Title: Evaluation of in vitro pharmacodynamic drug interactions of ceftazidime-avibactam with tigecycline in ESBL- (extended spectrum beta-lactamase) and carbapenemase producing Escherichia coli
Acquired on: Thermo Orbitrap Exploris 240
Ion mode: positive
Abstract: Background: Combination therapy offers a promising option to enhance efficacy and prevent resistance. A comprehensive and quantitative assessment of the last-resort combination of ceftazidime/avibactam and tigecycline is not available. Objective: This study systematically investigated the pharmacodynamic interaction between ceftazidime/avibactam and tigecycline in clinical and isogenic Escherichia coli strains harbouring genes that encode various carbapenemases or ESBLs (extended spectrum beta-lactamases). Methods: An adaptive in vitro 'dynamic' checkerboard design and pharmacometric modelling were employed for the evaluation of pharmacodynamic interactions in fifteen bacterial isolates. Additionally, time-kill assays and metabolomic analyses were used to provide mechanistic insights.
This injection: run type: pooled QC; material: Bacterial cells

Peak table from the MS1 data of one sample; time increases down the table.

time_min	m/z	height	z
10.21	83.0602	6.6e5	-
10.21	110.0568	5.8e5	-
10.21	269.1782	5.8e5	-
10.22	568.2717	3.7e6	1
10.22	525.3388	3.0e6	1
10.22	345.2492	2.9e6	1
10.22	269.1526	1.9e6	1
10.22	590.2532	8.8e5	1
10.22	513.3135	7.0e5	-
10.24	269.1700	1.9e6	-
10.24	346.0543	1.2e6	-
10.24	561.7978	9.6e5	2
10.24	269.1007	6.7e5	-
10.24	354.2131	6.4e5	-
10.24	450.1866	6.3e5	-
10.27	72.0806	2.3e6	-
10.27	390.1867	2.1e6	1
10.27	608.2662	5.2e5	-
10.28	412.1840	6.2e5	-
10.28	669.3187	5.9e5	1
10.30	272.1350	3.6e6	1
10.30	270.1577	3.5e6	-
10.30	568.2598	9.4e5	1
10.30	331.1609	8.1e5	-
10.30	67.2906	6.5e5	-
10.30	513.2660	6.5e5	-
10.30	333.1053	6.0e5	-
10.30	484.2032	5.5e5	-
10.30	308.1238	5.0e5	-
10.32	150.0581	3.1e6	-
10.32	251.1500	2.7e6	-
10.32	156.0766	2.7e6	1
10.32	245.1042	1.6e6	-
10.32	537.2656	7.4e5	1
10.33	271.1674	1.8e6	1
10.33	246.1100	1.7e6	-
10.33	515.2817	1.7e6	1
10.33	70.0637	1.6e6	-
10.33	555.2289	1.3e6	1
10.33	228.4160	5.8e5	-
10.33	216.0977	5.1e5	-
10.35	489.2186	2.5e6	1
10.35	516.3132	1.6e6	1
10.35	591.2974	1.3e6	1
10.35	259.1418	6.6e5	-
10.35	343.1720	6.0e5	-
10.35	61.2787	5.7e5	-
10.36	502.2501	3.9e6	1
10.36	578.2660	2.2e6	1
10.36	755.3553	1.1e6	1
10.36	356.1424	1.0e6	-
10.36	536.3070	9.0e5	-
10.38	267.0949	1.4e6	-
10.38	420.1849	6.4e5	-
10.39	86.0963	3.4e6	-
10.39	604.2815	6.3e5	-
10.39	112.0868	6.3e5	-
10.39	237.9628	6.0e5	-
10.39	233.9557	4.9e5	-
10.41	318.1656	1.1e6	-
10.41	475.2393	1.1e6	1
10.42	118.0861	4.3e6	-
10.42	168.0765	1.5e6	-
10.42	199.0824	6.5e5	-
10.42	474.2188	5.6e5	-
10.42	361.1715	5.5e5	-
10.44	256.1654	2.3e6	1
10.44	72.0806	2.3e6	-
10.44	276.1074	1.9e6	1
10.44	227.6547	1.7e6	-
10.44	323.1841	1.6e6	-
10.44	428.2103	7.5e5	2
10.44	409.2554	6.5e5	1
10.44	365.2179	5.8e5	1
10.45	258.1558	1.0e6	-
10.45	120.0806	9.9e5	1
10.45	561.7979	9.6e5	2
10.45	191.1025	9.5e5	-
10.45	517.2863	5.9e5	1
10.47	244.1290	4.0e6	-
10.47	586.2822	3.1e6	1
10.47	411.2347	6.2e5	2
10.48	231.0973	1.2e6	1
10.48	428.2863	1.1e6	1
10.48	372.1874	1.0e6	1
10.48	460.2330	7.7e5	-
10.48	608.2643	7.3e5	1
10.48	506.2239	6.5e5	1
10.48	430.1928	5.5e5	-
10.48	100.0755	5.3e5	-
10.50	168.0765	3.9e6	1
10.50	384.1874	2.8e6	1
10.50	229.1293	2.0e6	1
10.50	120.0806	1.0e6	-
10.50	394.1701	5.3e5	1
10.52	244.1654	8.1e5	-
10.52	485.2348	7.3e5	-
10.53	166.0860	4.5e6	-
10.53	230.1497	8.9e5	1
10.53	259.0720	6.3e5	-
